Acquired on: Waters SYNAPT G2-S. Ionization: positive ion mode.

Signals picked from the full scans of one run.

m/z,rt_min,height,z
823.3982,11.64,2.8e3,-
253.0083,11.70,7.1e3,-
177.1235,11.70,6.6e3,-
168.0655,11.70,6.3e3,-
832.2374,11.70,6.0e3,1
301.1518,11.70,5.8e3,-
759.2204,11.70,5.6e3,-
830.4068,11.70,2.2e3,-
147.1131,11.70,2.2e3,-
526.1723,11.70,2.1e3,-
836.3762,11.70,1.9e3,-
687.1963,11.70,1.8e3,-
222.1335,11.78,4.1e3,-
102.0915,11.78,3.3e3,-
208.1694,11.78,2.9e3,-
291.1180,11.85,4.2e3,-
808.4078,11.85,3.3e3,-
297.1441,11.85,2.8e3,-
358.1057,11.85,2.3e3,-
202.1067,11.85,2.3e3,-
292.1024,11.91,7.2e3,-
274.0918,11.91,5.7e3,-
208.0603,11.91,5.4e3,-
226.0705,11.91,4.4e3,-
788.3925,11.91,2.2e3,-
824.4124,11.91,1.8e3,-
317.1923,11.99,7.9e3,-
163.0603,11.99,7.9e3,-
216.0865,11.99,6.5e3,-
158.9510,11.99,5.5e3,-
792.3716,11.99,3.1e3,-
814.4140,11.99,2.7e3,-
796.3870,11.99,2.5e3,-
780.3949,11.99,2.0e3,-
775.3664,11.99,1.8e3,-
780.3697,11.99,1.6e3,-
365.2021,12.06,7.2e3,-
686.1982,12.06,4.1e3,-
828.2457,12.06,2.4e3,-
828.3980,12.06,2.1e3,-
